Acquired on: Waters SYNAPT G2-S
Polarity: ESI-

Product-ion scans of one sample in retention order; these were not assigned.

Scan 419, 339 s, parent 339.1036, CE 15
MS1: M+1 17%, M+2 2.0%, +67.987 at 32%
{113.025, 43}; {148.052, 999}; {149.056, 132}; {163.076, 143}

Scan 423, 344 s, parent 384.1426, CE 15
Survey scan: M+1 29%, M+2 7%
{96.961, 31}; {113.024, 49}; {124.007, 81}; {126.000, 27}; {132.021, 26}; {149.055, 47}; {207.859, 29}; {209.115, 27}; {210.887, 29}; {211.130, 70}; {220.063, 709}; {221.066, 71}; {225.863, 23}; {227.879, 28}; {237.752, 27}; {254.235, 24}; {317.141, 25}; {384.143, 999}

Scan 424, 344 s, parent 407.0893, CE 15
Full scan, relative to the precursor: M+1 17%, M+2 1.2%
{75.008, 593}; {103.039, 508}; {137.062, 403}; {142.935, 356}; {148.051, 999}; {163.036, 491}; {163.076, 525}; {189.020, 660}; {227.885, 406}; {233.876, 474}; {265.055, 457}; {308.043, 542}; {310.090, 406}; {312.118, 779}; {328.148, 390}; {333.138, 372}; {342.153, 390}; {360.093, 474}

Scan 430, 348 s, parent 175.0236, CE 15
{86.974, 999}; {106.979, 659}; {130.969, 888}; {159.893, 611}

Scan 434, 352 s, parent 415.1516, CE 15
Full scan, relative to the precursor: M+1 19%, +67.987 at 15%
{85.029, 119}; {89.027, 106}; {115.003, 151}; {124.008, 61}; {125.060, 55}; {131.050, 84}; {148.051, 102}; {153.126, 67}; {205.125, 106}; {215.032, 55}; {284.104, 73}; {318.165, 73}; {329.133, 55}; {345.138, 69}; {347.167, 999}; {348.171, 332}; {378.140, 53}; {384.440, 57}

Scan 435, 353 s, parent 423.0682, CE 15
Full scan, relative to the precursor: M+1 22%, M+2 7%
{109.033, 519}; {113.024, 582}; {135.048, 493}; {151.040, 999}; {176.047, 846}; {177.090, 455}; {186.056, 481}; {201.131, 480}; {203.102, 544}; {221.079, 595}; {249.098, 696}; {249.147, 898}; {264.059, 481}; {303.739, 506}; {329.164, 519}; {347.182, 784}; {363.241, 620}; {391.143, 493}

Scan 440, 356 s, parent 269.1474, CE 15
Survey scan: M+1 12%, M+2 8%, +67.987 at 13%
{96.958, 454}; {107.052, 454}; {109.040, 545}; {109.067, 636}; {124.007, 424}; {138.061, 454}; {145.059, 750}; {145.063, 585}; {155.141, 844}; {189.125, 939}; {208.061, 605}; {208.864, 908}; {217.084, 454}; {218.958, 515}; {224.045, 515}; {224.089, 818}; {225.111, 999}; {225.148, 605}

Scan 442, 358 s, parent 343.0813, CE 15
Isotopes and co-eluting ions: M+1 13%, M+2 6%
{121.066, 45}; {129.053, 45}; {129.091, 46}; {140.111, 65}; {148.050, 72}; {149.060, 794}; {155.953, 50}; {162.069, 43}; {165.055, 103}; {172.094, 63}; {175.022, 44}; {210.032, 45}; {219.137, 473}; {227.764, 126}; {229.016, 396}; {320.775, 47}; {325.202, 53}; {343.081, 999}

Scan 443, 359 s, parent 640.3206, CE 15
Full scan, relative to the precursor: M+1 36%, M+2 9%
{117.927, 51}; {209.997, 64}; {213.964, 48}; {339.131, 41}; {464.291, 123}; {465.304, 47}; {466.282, 42}; {493.295, 82}; {499.876, 52}; {528.870, 47}; {549.842, 57}; {569.297, 49}; {576.244, 46}; {594.168, 54}; {597.346, 64}; {619.270, 54}; {624.331, 51}; {640.321, 999}

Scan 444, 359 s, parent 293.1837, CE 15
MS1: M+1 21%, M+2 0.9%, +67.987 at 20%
{66.036, 118}; {76.947, 75}; {116.930, 57}; {137.056, 88}; {150.031, 79}; {164.107, 999}; {165.112, 94}; {178.063, 55}; {183.138, 83}; {188.083, 67}; {191.105, 59}; {220.141, 122}; {231.135, 153}; {249.147, 59}; {263.123, 63}; {271.079, 57}; {280.115, 57}; {293.181, 309}

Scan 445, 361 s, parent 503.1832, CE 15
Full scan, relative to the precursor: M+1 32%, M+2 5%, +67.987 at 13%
{99.007, 650}; {102.054, 493}; {113.027, 999}; {126.002, 421}; {191.057, 530}; {192.032, 614}; {292.201, 433}; {309.008, 433}; {327.158, 602}; {349.066, 409}; {349.967, 481}; {433.141, 578}; {435.122, 797}; {435.130, 449}; {439.153, 397}; {461.066, 397}; {461.134, 614}; {503.182, 554}

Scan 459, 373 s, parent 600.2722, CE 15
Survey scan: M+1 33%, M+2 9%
{96.962, 85}; {126.952, 112}; {159.029, 108}; {162.069, 89}; {179.102, 141}; {201.088, 140}; {215.019, 85}; {261.071, 147}; {291.118, 80}; {310.896, 82}; {311.087, 147}; {339.176, 130}; {423.269, 131}; {464.252, 80}; {531.205, 93}; {555.079, 115}; {582.026, 89}; {600.272, 999}

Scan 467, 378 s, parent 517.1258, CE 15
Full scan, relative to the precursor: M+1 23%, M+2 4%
{85.029, 49}; {113.024, 104}; {175.039, 38}; {176.047, 142}; {311.090, 57}; {341.099, 999}; {342.102, 202}; {343.107, 49}; {517.125, 478}

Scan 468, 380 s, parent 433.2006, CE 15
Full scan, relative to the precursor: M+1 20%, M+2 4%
{85.031, 41}; {113.025, 65}; {127.076, 62}; {211.168, 20}; {213.179, 39}; {239.163, 75}; {247.171, 24}; {257.172, 352}; {258.177, 37}; {259.091, 22}; {299.191, 26}; {315.176, 20}; {342.068, 20}; {357.096, 26}; {371.198, 28}; {408.126, 25}; {416.190, 27}; {433.201, 999}

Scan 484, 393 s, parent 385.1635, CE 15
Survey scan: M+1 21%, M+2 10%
{85.028, 39}; {96.959, 167}; {113.024, 63}; {121.066, 30}; {129.024, 37}; {157.014, 32}; {167.108, 75}; {233.152, 27}; {243.879, 30}; {245.897, 26}; {269.139, 25}; {270.137, 48}; {282.112, 25}; {298.117, 28}; {333.092, 45}; {341.133, 48}; {375.694, 38}; {385.162, 999}

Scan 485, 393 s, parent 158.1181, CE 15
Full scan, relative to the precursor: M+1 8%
{98.757, 999}

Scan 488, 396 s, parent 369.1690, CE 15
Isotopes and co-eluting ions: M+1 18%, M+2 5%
{96.960, 180}; {98.957, 11}; {288.159, 7}; {327.143, 11}; {369.169, 999}

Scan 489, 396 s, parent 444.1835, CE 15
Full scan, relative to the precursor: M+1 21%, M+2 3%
{79.957, 30}; {81.953, 29}; {106.980, 26}; {113.024, 22}; {162.068, 17}; {163.073, 26}; {177.088, 21}; {192.033, 35}; {263.112, 25}; {264.089, 153}; {264.110, 24}; {265.091, 146}; {266.082, 99}; {267.087, 16}; {425.176, 112}; {426.166, 50}; {426.178, 75}; {444.185, 999}

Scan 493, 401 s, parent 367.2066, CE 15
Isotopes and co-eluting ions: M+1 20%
{96.959, 22}; {107.049, 14}; {112.018, 19}; {137.096, 96}; {138.100, 16}; {151.078, 8}; {162.153, 10}; {219.174, 10}; {263.155, 8}; {268.097, 8}; {271.115, 8}; {271.123, 14}; {286.142, 16}; {287.143, 16}; {292.201, 9}; {323.213, 9}; {352.191, 10}; {367.206, 999}

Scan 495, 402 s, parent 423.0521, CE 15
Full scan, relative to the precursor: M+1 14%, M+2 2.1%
{113.023, 83}; {123.045, 38}; {136.046, 35}; {145.027, 71}; {162.067, 39}; {176.046, 258}; {177.051, 75}; {235.077, 39}; {247.077, 41}; {249.147, 44}; {263.065, 54}; {293.076, 68}; {312.092, 38}; {341.094, 190}; {341.101, 197}; {342.101, 999}; {343.103, 208}; {423.057, 180}

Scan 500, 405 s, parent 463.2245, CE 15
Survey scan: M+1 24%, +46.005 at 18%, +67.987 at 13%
{72.992, 655}; {113.023, 622}; {121.028, 516}; {145.025, 573}; {159.093, 458}; {171.080, 327}; {204.027, 590}; {285.207, 385}; {287.085, 999}; {287.115, 608}; {287.125, 481}; {287.219, 614}; {289.135, 385}; {291.155, 319}; {329.157, 925}; {330.160, 753}; {359.139, 426}; {463.223, 745}

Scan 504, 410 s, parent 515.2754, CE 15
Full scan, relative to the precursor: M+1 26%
{85.028, 29}; {114.028, 54}; {129.021, 34}; {131.035, 26}; {137.025, 29}; {138.971, 35}; {261.040, 31}; {336.070, 34}; {350.228, 38}; {434.434, 43}; {441.312, 36}; {449.304, 33}; {451.192, 26}; {473.052, 32}; {491.091, 29}; {497.268, 43}; {498.281, 38}; {515.278, 999}

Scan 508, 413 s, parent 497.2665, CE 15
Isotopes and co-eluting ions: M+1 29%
{85.029, 27}; {99.007, 13}; {100.932, 13}; {106.980, 13}; {113.024, 45}; {195.103, 18}; {253.177, 31}; {276.961, 11}; {283.132, 13}; {331.167, 13}; {361.159, 11}; {379.185, 10}; {379.249, 17}; {380.246, 18}; {433.208, 14}; {479.252, 30}; {480.253, 15}; {497.266, 999}

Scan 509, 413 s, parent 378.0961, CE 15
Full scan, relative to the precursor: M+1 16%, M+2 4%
{113.025, 30}; {159.045, 41}; {178.122, 50}; {185.060, 99}; {213.054, 33}; {298.141, 999}; {299.145, 212}; {300.152, 36}; {331.172, 404}; {332.174, 115}; {378.095, 104}

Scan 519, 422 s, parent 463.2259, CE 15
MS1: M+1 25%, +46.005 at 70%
{75.007, 31}; {85.031, 77}; {113.024, 72}; {121.029, 296}; {150.105, 36}; {168.138, 99}; {173.093, 100}; {245.114, 181}; {246.117, 63}; {287.198, 31}; {287.220, 66}; {289.101, 77}; {290.104, 79}; {290.173, 108}; {291.153, 28}; {402.295, 46}; {403.298, 30}; {463.226, 999}

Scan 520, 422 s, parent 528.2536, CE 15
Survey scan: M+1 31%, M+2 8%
{404.311, 36}; {448.299, 999}; {449.302, 295}; {450.305, 56}; {528.254, 719}

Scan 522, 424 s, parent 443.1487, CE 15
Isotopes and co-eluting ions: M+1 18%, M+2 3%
{85.030, 51}; {113.024, 70}; {179.143, 370}; {180.147, 53}; {223.132, 999}; {224.135, 168}; {267.121, 478}; {268.125, 77}

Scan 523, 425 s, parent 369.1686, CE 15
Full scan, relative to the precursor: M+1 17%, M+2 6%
{79.958, 5}; {96.960, 92}; {193.122, 5}; {369.169, 999}

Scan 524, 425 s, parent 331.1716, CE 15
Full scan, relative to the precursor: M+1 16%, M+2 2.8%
{53.048, 679}; {85.031, 472}; {112.018, 280}; {118.030, 590}; {150.102, 590}; {150.112, 384}; {157.127, 351}; {167.143, 413}; {175.028, 841}; {191.102, 517}; {244.105, 295}; {245.113, 315}; {245.120, 688}; {249.040, 384}; {250.152, 723}; {261.182, 340}; {287.860, 399}; {331.174, 999}

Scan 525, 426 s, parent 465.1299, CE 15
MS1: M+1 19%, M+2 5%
{75.009, 524}; {85.029, 733}; {113.024, 999}; {245.114, 888}; {287.198, 993}; {288.201, 246}; {289.103, 760}; {289.214, 254}; {331.222, 195}; {347.217, 603}; {405.220, 281}; {447.232, 594}

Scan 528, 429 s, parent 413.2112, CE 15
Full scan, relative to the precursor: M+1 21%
{75.009, 34}; {96.960, 141}; {113.025, 65}; {369.168, 999}; {370.172, 200}; {413.212, 632}

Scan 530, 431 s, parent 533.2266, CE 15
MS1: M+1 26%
{369.170, 63}; {465.241, 999}; {466.245, 350}; {467.242, 33}; {533.226, 167}

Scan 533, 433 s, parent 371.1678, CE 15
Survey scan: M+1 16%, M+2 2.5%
{96.960, 320}; {97.119, 22}; {98.957, 170}; {98.966, 22}; {101.941, 21}; {145.930, 17}; {176.044, 20}; {180.078, 31}; {195.138, 43}; {195.227, 16}; {236.176, 16}; {287.723, 19}; {289.208, 17}; {303.135, 18}; {327.244, 15}; {332.739, 18}; {355.285, 17}; {371.166, 999}

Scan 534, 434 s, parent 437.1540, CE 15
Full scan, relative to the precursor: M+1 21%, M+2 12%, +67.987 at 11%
{85.027, 32}; {85.031, 48}; {87.010, 39}; {96.960, 64}; {113.024, 105}; {192.143, 37}; {263.163, 108}; {351.173, 40}; {369.168, 999}; {370.171, 260}; {371.167, 53}; {396.246, 33}

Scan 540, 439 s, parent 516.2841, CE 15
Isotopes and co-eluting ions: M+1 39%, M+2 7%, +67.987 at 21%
{164.080, 72}; {309.793, 82}; {312.122, 69}; {313.089, 59}; {313.103, 56}; {336.076, 54}; {339.249, 54}; {340.253, 70}; {351.143, 80}; {383.078, 53}; {447.288, 999}; {448.286, 262}; {448.297, 140}; {450.209, 54}; {471.099, 53}; {471.145, 70}; {473.117, 54}; {485.309, 70}

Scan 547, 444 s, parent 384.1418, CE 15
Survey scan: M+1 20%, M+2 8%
{58.030, 30}; {61.050, 15}; {135.082, 16}; {159.012, 19}; {168.138, 419}; {169.142, 24}; {200.118, 16}; {228.823, 19}; {286.948, 18}; {304.189, 49}; {305.183, 16}; {313.945, 16}; {318.822, 17}; {330.914, 16}; {334.365, 20}; {338.056, 16}; {377.851, 19}; {384.142, 999}

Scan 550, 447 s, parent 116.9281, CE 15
{55.649, 105}; {64.875, 179}; {67.701, 113}; {95.896, 135}; {99.925, 999}; {116.928, 315}

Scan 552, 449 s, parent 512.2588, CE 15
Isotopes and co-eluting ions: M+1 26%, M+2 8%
{388.316, 50}; {432.304, 999}; {433.307, 302}; {434.310, 46}; {512.259, 822}

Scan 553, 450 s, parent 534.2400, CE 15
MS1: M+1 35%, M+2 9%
{74.027, 14}; {96.960, 89}; {112.988, 7}; {113.024, 19}; {118.940, 7}; {347.247, 7}; {357.297, 39}; {381.207, 8}; {401.903, 9}; {414.291, 15}; {420.824, 7}; {437.232, 11}; {475.937, 9}; {489.235, 8}; {490.248, 8}; {491.990, 11}; {515.309, 8}; {534.240, 999}

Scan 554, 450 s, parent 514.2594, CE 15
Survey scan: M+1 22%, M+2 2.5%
{74.025, 105}; {388.318, 39}; {389.315, 46}; {389.325, 30}; {432.303, 434}; {433.308, 999}; {434.311, 291}; {435.316, 100}; {514.260, 806}

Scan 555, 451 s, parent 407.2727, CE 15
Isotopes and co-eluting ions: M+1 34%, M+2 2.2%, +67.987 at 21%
{101.025, 476}; {183.998, 457}; {190.128, 380}; {217.157, 257}; {227.885, 228}; {230.112, 220}; {232.139, 342}; {233.155, 304}; {282.029, 323}; {283.087, 314}; {301.215, 428}; {325.182, 533}; {326.185, 495}; {331.258, 209}; {344.250, 219}; {362.228, 219}; {384.463, 495}; {407.276, 999}

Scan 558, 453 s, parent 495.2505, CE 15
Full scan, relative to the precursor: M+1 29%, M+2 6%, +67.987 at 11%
{113.024, 27}; {116.143, 21}; {180.891, 20}; {187.005, 15}; {206.896, 22}; {231.134, 17}; {249.147, 19}; {295.096, 18}; {318.211, 16}; {319.223, 26}; {321.202, 17}; {377.230, 20}; {413.215, 21}; {415.317, 16}; {433.251, 20}; {477.235, 39}; {479.251, 24}; {495.251, 999}

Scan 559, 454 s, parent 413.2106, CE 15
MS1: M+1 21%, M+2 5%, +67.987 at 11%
{99.008, 169}; {109.910, 162}; {157.085, 436}; {162.066, 295}; {169.156, 197}; {182.964, 162}; {189.922, 204}; {202.923, 213}; {207.174, 169}; {237.145, 415}; {239.163, 274}; {243.980, 190}; {264.047, 267}; {279.154, 211}; {347.178, 183}; {351.004, 204}; {367.247, 204}; {413.215, 999}

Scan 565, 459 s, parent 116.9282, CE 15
{88.744, 314}; {99.925, 999}; {100.198, 201}; {101.923, 741}; {105.133, 247}

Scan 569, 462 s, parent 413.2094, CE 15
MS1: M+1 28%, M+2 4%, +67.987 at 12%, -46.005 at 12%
{71.016, 999}; {86.002, 516}; {102.950, 480}; {105.929, 759}; {148.938, 394}; {165.077, 559}; {173.872, 396}; {191.967, 699}; {207.175, 320}; {246.782, 579}; {304.231, 679}; {347.207, 280}; {366.155, 639}; {369.150, 460}; {413.208, 758}

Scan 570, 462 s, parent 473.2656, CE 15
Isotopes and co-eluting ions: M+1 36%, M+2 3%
{113.019, 472}; {116.930, 456}; {192.029, 635}; {200.877, 297}; {210.815, 351}; {253.214, 270}; {277.730, 391}; {297.228, 310}; {307.079, 351}; {316.085, 351}; {338.171, 999}; {352.199, 297}; {363.250, 378}; {384.124, 472}; {385.268, 405}; {428.729, 419}; {431.231, 688}; {473.271, 945}

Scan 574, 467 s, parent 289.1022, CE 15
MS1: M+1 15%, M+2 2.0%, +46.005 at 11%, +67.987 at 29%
{96.960, 383}; {126.000, 489}; {147.894, 319}; {150.104, 468}; {174.095, 744}; {191.036, 680}; {201.087, 999}; {207.861, 744}; {208.866, 340}; {226.874, 340}; {229.873, 914}; {230.872, 425}; {235.072, 489}; {245.149, 659}; {248.164, 425}; {262.030, 638}; {274.183, 468}; {276.969, 531}

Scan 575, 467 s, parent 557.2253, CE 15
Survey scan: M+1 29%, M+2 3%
{99.925, 903}; {191.998, 500}; {206.899, 384}; {218.871, 518}; {223.131, 538}; {264.080, 845}; {271.879, 442}; {282.124, 346}; {369.389, 403}; {381.129, 461}; {467.297, 384}; {470.168, 327}; {471.212, 999}; {489.290, 634}; {493.351, 500}; {499.506, 442}; {516.235, 557}; {539.695, 500}

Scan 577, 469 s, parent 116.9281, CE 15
{68.911, 176}; {85.011, 620}; {89.015, 268}; {99.926, 999}

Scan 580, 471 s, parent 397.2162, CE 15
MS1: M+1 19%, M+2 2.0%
{96.960, 131}; {100.934, 111}; {102.934, 278}; {112.986, 96}; {115.004, 157}; {123.083, 167}; {129.016, 152}; {153.127, 101}; {176.926, 147}; {187.006, 283}; {198.141, 111}; {213.150, 121}; {223.164, 167}; {244.164, 197}; {287.847, 197}; {309.982, 202}; {378.701, 126}; {397.217, 999}

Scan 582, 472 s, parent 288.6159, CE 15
{52.074, 353}; {54.956, 277}; {98.963, 553}; {113.019, 476}; {116.910, 430}; {121.029, 430}; {153.918, 400}; {173.090, 353}; {184.085, 292}; {184.960, 292}; {204.111, 292}; {214.007, 999}; {215.108, 353}; {215.151, 353}; {226.945, 446}; {231.842, 492}; {234.969, 323}; {274.944, 722}

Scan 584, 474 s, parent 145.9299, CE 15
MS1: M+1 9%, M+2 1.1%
{99.926, 538}; {100.927, 845}; {100.935, 999}

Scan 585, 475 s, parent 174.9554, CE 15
{99.925, 868}; {120.022, 534}; {130.026, 999}; {159.890, 734}; {160.907, 534}

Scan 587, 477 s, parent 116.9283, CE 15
{80.106, 159}; {83.936, 311}; {99.925, 999}; {101.021, 126}; {116.927, 364}

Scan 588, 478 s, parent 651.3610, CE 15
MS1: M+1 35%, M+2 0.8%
{113.024, 102}; {162.071, 36}; {163.072, 46}; {164.077, 34}; {173.995, 38}; {175.024, 44}; {311.258, 57}; {312.261, 34}; {441.253, 35}; {457.327, 44}; {469.733, 39}; {474.321, 73}; {475.336, 659}; {476.336, 268}; {498.228, 36}; {507.038, 30}; {589.369, 39}; {651.362, 999}

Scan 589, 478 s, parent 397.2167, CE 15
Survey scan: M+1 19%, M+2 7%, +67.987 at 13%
{85.028, 111}; {85.031, 29}; {113.024, 58}; {129.017, 43}; {201.154, 33}; {203.054, 27}; {223.171, 104}; {225.182, 36}; {237.110, 50}; {279.193, 37}; {280.199, 44}; {307.219, 26}; {319.221, 57}; {334.790, 26}; {344.732, 51}; {351.210, 31}; {355.038, 40}; {397.216, 999}

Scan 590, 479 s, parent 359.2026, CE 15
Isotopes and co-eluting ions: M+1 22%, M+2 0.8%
{87.007, 545}; {114.933, 514}; {128.927, 999}; {182.996, 484}; {199.852, 636}; {206.898, 544}; {285.142, 454}; {298.755, 636}

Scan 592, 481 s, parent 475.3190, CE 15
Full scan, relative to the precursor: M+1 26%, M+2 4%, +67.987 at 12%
{64.970, 14}; {85.029, 32}; {99.008, 20}; {113.939, 27}; {158.894, 14}; {196.881, 13}; {224.212, 14}; {238.077, 21}; {273.818, 20}; {300.296, 17}; {325.177, 17}; {331.737, 14}; {346.137, 16}; {388.665, 19}; {451.043, 19}; {457.315, 18}; {458.320, 27}; {475.319, 999}

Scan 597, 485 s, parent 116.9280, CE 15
{53.896, 295}; {86.939, 442}; {99.925, 999}; {100.924, 699}; {100.928, 120}; {103.966, 410}; {116.930, 229}

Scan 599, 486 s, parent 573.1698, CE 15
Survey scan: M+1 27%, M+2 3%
{116.928, 67}; {144.944, 70}; {149.001, 53}; {163.073, 75}; {168.864, 55}; {176.855, 84}; {189.870, 79}; {235.908, 63}; {242.977, 48}; {301.970, 94}; {367.150, 63}; {436.099, 77}; {490.289, 60}; {491.214, 82}; {492.223, 63}; {493.032, 67}; {510.201, 52}; {573.168, 999}

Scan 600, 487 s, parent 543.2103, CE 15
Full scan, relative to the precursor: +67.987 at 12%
{73.029, 356}; {85.029, 660}; {158.889, 322}; {216.922, 440}; {250.812, 322}; {255.220, 271}; {285.202, 390}; {286.831, 305}; {303.199, 779}; {307.213, 559}; {326.066, 999}; {326.188, 474}; {349.946, 356}; {351.246, 474}; {459.260, 406}; {460.676, 322}; {463.033, 440}; {501.290, 525}

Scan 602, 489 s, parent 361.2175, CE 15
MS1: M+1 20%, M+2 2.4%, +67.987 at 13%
{51.906, 337}; {103.926, 349}; {121.031, 325}; {158.940, 385}; {162.009, 277}; {185.194, 385}; {186.875, 277}; {188.962, 493}; {202.928, 445}; {216.214, 265}; {232.828, 770}; {240.053, 397}; {253.232, 373}; {278.752, 445}; {294.874, 397}; {312.705, 301}; {326.754, 337}; {361.220, 999}

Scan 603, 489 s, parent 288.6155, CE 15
{124.008, 999}; {153.924, 314}; {209.875, 353}; {218.926, 530}; {245.082, 491}

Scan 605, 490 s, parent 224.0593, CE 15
{91.414, 333}; {96.960, 999}; {159.886, 200}; {169.530, 413}

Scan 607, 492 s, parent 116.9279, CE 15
{88.006, 609}; {99.925, 999}; {100.925, 411}; {101.908, 676}; {107.897, 519}; {116.929, 911}

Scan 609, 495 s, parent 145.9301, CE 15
{116.075, 999}; {116.092, 487}

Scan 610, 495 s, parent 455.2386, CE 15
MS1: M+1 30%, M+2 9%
{86.979, 999}; {113.025, 834}; {145.929, 428}; {161.903, 612}; {176.976, 530}; {189.043, 367}; {199.850, 408}; {208.822, 347}; {210.847, 652}; {215.896, 449}; {229.886, 510}; {317.866, 408}; {343.164, 530}; {367.155, 387}; {385.279, 428}; {408.722, 347}; {409.265, 550}; {411.231, 449}

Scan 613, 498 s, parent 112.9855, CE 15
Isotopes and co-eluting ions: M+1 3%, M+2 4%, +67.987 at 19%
{74.772, 230}; {84.837, 307}; {99.926, 999}; {106.194, 968}

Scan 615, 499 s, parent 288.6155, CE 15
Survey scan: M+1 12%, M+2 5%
{147.908, 928}; {207.858, 535}; {209.852, 999}; {263.306, 714}; {266.987, 606}

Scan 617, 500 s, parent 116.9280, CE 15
{94.923, 143}; {99.925, 333}; {100.070, 143}; {102.874, 476}; {114.871, 466}; {116.928, 999}

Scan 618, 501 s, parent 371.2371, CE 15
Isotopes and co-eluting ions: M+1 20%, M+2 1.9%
{57.951, 249}; {81.035, 215}; {85.102, 169}; {139.001, 556}; {152.919, 181}; {192.988, 159}; {216.997, 181}; {231.173, 170}; {243.195, 999}; {284.063, 215}; {306.742, 215}; {309.228, 295}; {337.827, 170}; {371.239, 827}

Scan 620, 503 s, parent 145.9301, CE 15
{54.989, 999}; {85.859, 663}; {93.359, 751}; {100.933, 884}

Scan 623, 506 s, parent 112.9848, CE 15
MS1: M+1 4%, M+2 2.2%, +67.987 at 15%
{64.425, 974}; {97.928, 722}; {99.923, 999}; {99.927, 674}; {100.506, 691}; {101.405, 936}

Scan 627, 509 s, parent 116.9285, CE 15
{53.058, 365}; {65.910, 507}; {74.004, 285}; {78.898, 682}; {95.866, 222}; {99.926, 997}; {100.926, 555}; {101.964, 619}; {105.066, 666}; {116.929, 999}
